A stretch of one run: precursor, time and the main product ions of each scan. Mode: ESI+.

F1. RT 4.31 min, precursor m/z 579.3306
strong (>30%): 579.336
medium (5-30%): 89.056 119.078 122.105 126.070 133.065 133.084 140.067 227.184 249.189 257.164 283.829 293.164 458.670 463.139 483.210 514.213 520.188 536.154 576.332 577.280 577.362

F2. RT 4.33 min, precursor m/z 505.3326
strong (>30%): 505.338
medium (5-30%): 89.057 173.076 175.144 177.935 202.181 205.189 297.164 299.176 303.230 370.089 388.996 403.181 424.167 451.237 458.152 460.156 469.326 470.464 503.163 503.281 503.331

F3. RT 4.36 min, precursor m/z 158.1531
strong (>30%): 158.152
medium (5-30%): 124.998 146.953

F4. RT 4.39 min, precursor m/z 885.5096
strong (>30%): 885.514
medium (5-30%): 283.154 343.165 468.246 510.267 635.343 636.345 760.428 761.433 881.486 883.488
weak (<5%): 197.140 256.135 302.854 374.202 450.234 508.234 509.248 634.316 742.441 760.907 762.429

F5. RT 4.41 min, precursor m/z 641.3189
strong (>30%): 89.058 133.087 301.153 429.160 431.176 516.236 517.235
medium (5-30%): 80.053 124.079 177.113 188.097 210.118 221.140 229.136 257.123 265.170 271.113 300.148 328.141 331.161 383.151 413.173

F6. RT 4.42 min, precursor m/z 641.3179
strong (>30%): 301.155 429.167 516.236 641.320
medium (5-30%): 102.067 124.081 133.084 177.113 225.865 229.133 243.153 259.154 272.121 285.180 302.159 328.145 329.152 340.171 431.178 517.235 518.237 607.395

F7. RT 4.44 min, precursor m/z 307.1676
strong (>30%): 307.164
medium (5-30%): 95.084 123.119 132.101 149.133 166.110 214.220 221.088 226.118 227.140 237.876 242.983 269.190 270.192 274.035 288.253 291.188 305.130 305.164 305.219

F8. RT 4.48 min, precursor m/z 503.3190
strong (>30%): 503.323
medium (5-30%): 89.061 145.097 149.054 169.099 175.108 202.891 251.155 259.140 275.202 319.214 325.234 335.143 340.177 349.221 368.230 422.339 425.303 431.139 440.320 449.272 500.150

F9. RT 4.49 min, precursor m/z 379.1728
strong (>30%): 379.171
medium (5-30%): 95.046 97.063 127.043 131.995 135.113 155.079 159.068 212.054 222.138 227.196 257.184 259.124 266.176 295.183 313.188 319.149 331.229 341.208 363.245 377.187 377.231

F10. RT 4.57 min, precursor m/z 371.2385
strong (>30%): 371.238
medium (5-30%): 121.097 126.089 129.051 164.977 177.131 197.057 200.075 220.032 237.138 245.125 249.147 249.257 295.132 303.089 310.125 348.005 350.663 351.284 351.809 369.186 369.227

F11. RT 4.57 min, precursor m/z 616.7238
strong (>30%): 89.060 133.086 148.076 177.110 178.118 188.109 243.944 246.115 246.916 285.943 331.959 351.963 393.984 411.990 434.241 475.997
medium (5-30%): 116.059 242.938 267.941 269.946 301.168 540.002

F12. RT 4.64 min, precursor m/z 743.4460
strong (>30%): 383.218 401.229
medium (5-30%): 344.232 381.209 384.223 385.228 402.232 741.428 743.451
weak (<5%): 177.112 292.179 298.226 315.232 316.232 343.234 361.232 362.243 363.238 382.205 391.207 399.214 401.185

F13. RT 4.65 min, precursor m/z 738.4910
strong (>30%): 343.227 361.238 383.220
medium (5-30%): 279.207 297.220 298.225 315.229 344.231 362.240 363.244 376.246 378.261 379.264 381.206 401.230
weak (<5%): 243.153 270.191 313.223 316.232 325.212 341.226 377.249

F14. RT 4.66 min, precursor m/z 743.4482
strong (>30%): 383.218 401.229
medium (5-30%): 362.239 384.223 402.234 743.449
weak (<5%): 297.221 298.222 316.237 343.229 344.224 361.236 385.225

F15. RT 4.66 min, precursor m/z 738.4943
strong (>30%): 343.227 361.236 383.220
medium (5-30%): 279.209 297.221 298.224 315.233 344.230 362.240 378.264 401.230
weak (<5%): 255.220 269.191 316.231 325.218 345.236 363.244 379.267 381.193 383.128 384.225

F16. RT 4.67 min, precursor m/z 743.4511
strong (>30%): 383.219 401.232
medium (5-30%): 343.222 361.237 362.253 384.224 402.232 743.449
weak (<5%): 242.204 297.225 298.227 316.238 344.235 363.248 369.243 385.139 385.188 459.191 464.225 465.228 589.315 741.347

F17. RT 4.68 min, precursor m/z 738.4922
strong (>30%): 343.230 361.236 362.241
medium (5-30%): 269.193 297.220 315.233 316.235 325.218 378.266 379.267 383.219 401.230
weak (<5%): 189.098 238.283 258.199 344.220 363.244 380.200 381.207 384.219 464.219 676.886

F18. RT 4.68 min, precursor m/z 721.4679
strong (>30%): 343.229 361.238
medium (5-30%): 123.002 155.107 161.127 199.088 241.132 255.209 297.218 298.678 301.146 344.233 362.126 362.241 401.227 412.257 461.277 504.311 543.676 718.426 719.352 719.421

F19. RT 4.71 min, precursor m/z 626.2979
strong (>30%): 623.030 624.039
medium (5-30%): 227.050 243.943 248.926 285.166 304.836 329.119 343.166 344.174 345.179 407.097 425.101 470.274 471.278 477.984 534.179 542.008 593.338 594.342 595.348 622.034

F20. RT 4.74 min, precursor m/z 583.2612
strong (>30%): 297.125 298.127 426.067 581.303
medium (5-30%): 102.065 124.079 165.084 173.083 183.070 203.049 210.113 223.071 234.942 269.050 270.132 285.113 296.124 341.119 386.209 548.626 563.224 567.247

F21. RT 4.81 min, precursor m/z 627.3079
strong (>30%): 345.181 470.264 595.351 596.356
medium (5-30%): 271.143 285.161 343.162 344.170 346.188 363.103 367.094 407.090 425.108 429.101 471.271 532.179 533.186 534.167 535.190 536.178 624.039 627.315

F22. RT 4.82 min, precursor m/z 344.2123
strong (>30%): 344.212
medium (5-30%): 146.060 160.064 184.075 219.080 284.203 285.199 325.253
weak (<5%): 87.043 102.964 141.053 147.043 172.032 187.091 286.193 325.078 325.197 333.046

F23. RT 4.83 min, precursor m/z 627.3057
strong (>30%): 470.264 595.349 624.037
medium (5-30%): 211.128 226.144 271.143 285.155 295.083 345.184 363.104 365.100 411.086 422.127 425.103 467.240 471.265 532.177 533.183 534.163 591.313 596.347 597.358

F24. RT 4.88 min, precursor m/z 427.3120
strong (>30%): 171.138
medium (5-30%): 172.141 409.281 410.285
weak (<5%): 89.060

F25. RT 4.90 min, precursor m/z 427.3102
strong (>30%): 171.138
medium (5-30%): 172.140 409.279
weak (<5%): 89.060

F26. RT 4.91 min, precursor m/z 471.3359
strong (>30%): 171.138
medium (5-30%): 172.140 453.307
weak (<5%): 133.089 177.110 454.312 471.333

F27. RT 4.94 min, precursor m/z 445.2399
strong (>30%): 445.244
medium (5-30%): 171.141 263.160 319.134 443.306
weak (<5%): 95.083 133.101 173.094 206.965 212.098 240.164 267.168 287.196 317.093 335.063 375.292 395.139 417.112 427.283 429.329 443.105 443.345

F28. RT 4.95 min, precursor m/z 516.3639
strong (>30%): 171.138
medium (5-30%): 172.141 497.331 498.338 514.360
weak (<5%): 89.059 133.087 177.111

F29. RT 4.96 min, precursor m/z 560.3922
strong (>30%): 171.138 558.386
medium (5-30%): 133.085 172.141 541.359 542.363
weak (<5%): 89.060 177.111 560.391

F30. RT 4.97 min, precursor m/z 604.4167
strong (>30%): 171.138 602.413
medium (5-30%): 133.086 172.141 585.384
weak (<5%): 89.058 173.145 177.112 463.250 586.388 604.417

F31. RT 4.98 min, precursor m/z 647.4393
strong (>30%): 171.138
medium (5-30%): 89.060 133.085 172.141 629.408 630.411 647.439
weak (<5%): 177.110 631.424

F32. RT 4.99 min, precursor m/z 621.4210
strong (>30%): 621.418
medium (5-30%): 204.975 245.936 246.923 247.928 267.941 269.939 274.931 289.942 290.928 309.950 311.949 331.953 393.970 411.988 413.975 455.989 475.994 477.986 540.006 558.018 619.351

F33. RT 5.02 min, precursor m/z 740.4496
strong (>30%): 740.449
weak (<5%): 113.060 171.138 172.143 343.129 501.306 584.730 595.332 596.332 657.373 668.335 686.457 735.111 736.481 737.403 737.463 737.492 738.131 738.501 738.652

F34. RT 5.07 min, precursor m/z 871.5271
strong (>30%): 155.068 871.517
medium (5-30%): 108.072 111.041 171.136 172.138 173.081 191.091 244.132 343.133 389.180 474.579 628.296 649.832 686.634 691.916 787.377 789.527 810.353 868.423 868.570 869.371

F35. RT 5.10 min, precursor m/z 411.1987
strong (>30%): 411.203
medium (5-30%): 116.104 137.131 147.122 149.090 149.131 159.118 209.093 209.152 231.147 231.178 266.139 283.171 285.177 343.120 351.197 358.069 359.197 386.115 395.287 409.215 409.297

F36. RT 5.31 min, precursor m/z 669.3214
strong (>30%): 357.150
medium (5-30%): 131.078 155.071 305.245 337.166 338.306 338.323 339.311 358.150 359.170 398.176 489.350 665.402 667.322
weak (<5%): 127.041 173.117 241.190 371.164 375.154 382.277 555.620 635.375

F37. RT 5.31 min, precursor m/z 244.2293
strong (>30%): 244.226
medium (5-30%): 81.067 102.056 142.049 151.886 158.092 165.098 183.175 226.217 227.130 227.190 227.230 228.202 230.137 242.288

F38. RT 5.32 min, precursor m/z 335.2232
strong (>30%): 163.101 165.070 181.072 211.947 227.197 254.194 277.164 281.863 289.122 297.241 299.198 333.144

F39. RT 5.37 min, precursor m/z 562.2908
strong (>30%): 562.287
medium (5-30%): 96.058 103.038 127.111 133.078 146.090 163.113 187.149 305.159 307.233 323.261 328.159 330.153 337.120 357.151 365.256 397.111 436.206 437.202 502.272 530.310 541.353

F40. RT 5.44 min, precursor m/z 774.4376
strong (>30%): 419.213 462.259
medium (5-30%): 120.966 138.982 155.071 177.109 194.109 194.998 294.998 299.196 299.262 323.260 407.209 419.109 441.283 444.318 459.287 463.258 479.250 582.366 613.364 709.352

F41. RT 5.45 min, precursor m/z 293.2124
strong (>30%): 293.211
medium (5-30%): 79.049 123.024 127.106 135.083 179.146 215.174 239.234 247.168 265.218 267.222 282.165

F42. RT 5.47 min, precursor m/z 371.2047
strong (>30%): 371.204
medium (5-30%): 95.085 127.037 203.179 207.216 231.124 244.827 246.084 251.249 277.222 293.178 309.208 318.290 346.207 369.232
weak (<5%): 141.051 236.239 254.130 268.264 296.332 303.234 311.940

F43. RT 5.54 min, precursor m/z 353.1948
strong (>30%): 353.195
medium (5-30%): 95.084 109.095 151.148 293.170 351.217
weak (<5%): 152.147 155.068 175.102 187.034 204.959 204.995 237.162 256.063 263.968 274.068 284.264 294.183 310.161 315.133 332.188 351.176

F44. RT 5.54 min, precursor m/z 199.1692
strong (>30%): 199.171
medium (5-30%): 128.950 184.086
weak (<5%): 81.073 93.069 111.106 145.093 174.973

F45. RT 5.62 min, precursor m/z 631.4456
strong (>30%): 199.169
medium (5-30%): 200.174 613.414 631.446
weak (<5%): 89.059 133.086 177.112 614.413

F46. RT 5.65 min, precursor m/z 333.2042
strong (>30%): 333.203
medium (5-30%): 81.035 116.060 175.145 179.187 196.171 199.162 211.200 257.162 262.147 276.161 277.159 279.245 287.066 311.111 311.850 314.231 329.373 331.187 331.249

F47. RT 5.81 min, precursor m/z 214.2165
strong (>30%): 214.218
medium (5-30%): 85.100 102.091 131.926 141.054
weak (<5%): 130.125 155.974

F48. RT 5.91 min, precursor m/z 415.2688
strong (>30%): 415.267
weak (<5%): 97.064 119.084 125.093 147.114 150.139 163.148 173.134 177.162 203.175 207.116 212.151 213.020 273.902 279.237 297.203 357.262 358.268 379.301 397.307 398.315 413.234

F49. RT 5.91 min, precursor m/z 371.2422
strong (>30%): 371.242
weak (<5%): 97.065 135.116 136.045 156.109 165.173 191.016 245.189 271.231 335.042 352.315 355.230

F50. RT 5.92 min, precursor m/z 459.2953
strong (>30%): 459.294
medium (5-30%): 80.056 99.117 107.084 149.099 162.141 186.880 203.017 240.986 249.783 254.971 262.155 297.232 383.245 401.290 411.330 415.181 422.156 444.349 451.215 457.292 457.326

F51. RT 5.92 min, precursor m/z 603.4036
strong (>30%): 603.406
medium (5-30%): 89.060 95.087 121.100 131.087 133.099 135.117 159.114 165.089 183.116 213.192 229.194 287.239 361.239 421.252 467.307 470.301 529.295 530.298 547.288 583.408 601.385

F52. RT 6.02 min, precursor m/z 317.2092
strong (>30%): 317.208
medium (5-30%): 254.248
weak (<5%): 82.076 122.084 138.098 172.950 187.143 195.138 212.242 217.068 225.134 246.820 247.121 255.251 270.280 274.183 274.274 280.233 281.250 282.275

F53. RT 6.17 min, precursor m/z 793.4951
strong (>30%): 133.085 790.997 791.500
medium (5-30%): 87.043 89.060 121.064 124.081 131.070 175.095 177.110 199.126 221.137 227.198 247.204 265.167 291.230 407.202 451.227 495.261 782.480 782.987 789.533

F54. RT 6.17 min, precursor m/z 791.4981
strong (>30%): 89.060 133.086 177.112 227.201 788.520 789.020 791.499
medium (5-30%): 87.043 124.081 144.077 155.099 221.138 228.203 243.154 247.205 265.164 291.233 407.201 451.233 780.017 782.994 789.525

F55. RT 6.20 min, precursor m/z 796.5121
strong (>30%): 796.512
medium (5-30%): 793.477 793.978 794.481
weak (<5%): 89.059 133.085 177.112 221.137 227.199 228.205 291.231 595.333 792.502 792.562 794.984

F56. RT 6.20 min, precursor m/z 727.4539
strong (>30%): 227.201 724.958 725.459
medium (5-30%): 89.059 133.085 177.113 221.138 228.205 247.206 291.232
weak (<5%): 87.044 121.064 131.070 175.096 243.150 265.164 309.190 359.281 407.203 716.447 716.949 724.432

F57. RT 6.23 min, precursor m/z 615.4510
strong (>30%): 227.201
medium (5-30%): 89.059 133.085 228.205 597.421 615.451
weak (<5%): 177.111 598.426

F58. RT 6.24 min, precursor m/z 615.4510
strong (>30%): 227.201
medium (5-30%): 89.059 133.085 228.204 597.421 598.425 615.452
weak (<5%): 177.112 221.139

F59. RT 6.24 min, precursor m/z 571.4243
strong (>30%): 227.201
medium (5-30%): 133.085 228.204 553.394 571.424
weak (<5%): 89.059 177.111 554.397

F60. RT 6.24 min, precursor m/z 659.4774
strong (>30%): 227.201
medium (5-30%): 89.059 133.085 228.205 641.446 659.477
weak (<5%): 177.112 642.451

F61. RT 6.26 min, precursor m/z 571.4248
strong (>30%): 227.201
medium (5-30%): 228.205 553.396 554.398 571.426
weak (<5%): 89.060 133.086 177.112

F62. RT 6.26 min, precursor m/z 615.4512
strong (>30%): 227.201
medium (5-30%): 89.060 133.086 228.204 597.420 598.424 615.452
weak (<5%): 177.111

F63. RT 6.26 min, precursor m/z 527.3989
strong (>30%): 227.201
medium (5-30%): 228.204 509.368 510.371 527.398
weak (<5%): 89.060 133.086

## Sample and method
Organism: Homo sapiens
Acquired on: maXis impact HD
Preparation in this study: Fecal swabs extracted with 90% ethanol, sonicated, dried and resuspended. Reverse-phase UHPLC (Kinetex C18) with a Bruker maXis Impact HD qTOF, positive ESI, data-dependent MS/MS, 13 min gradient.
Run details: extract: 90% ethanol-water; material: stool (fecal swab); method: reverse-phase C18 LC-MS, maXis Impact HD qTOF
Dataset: American Gut Phase 1 - Metabolomics
Repository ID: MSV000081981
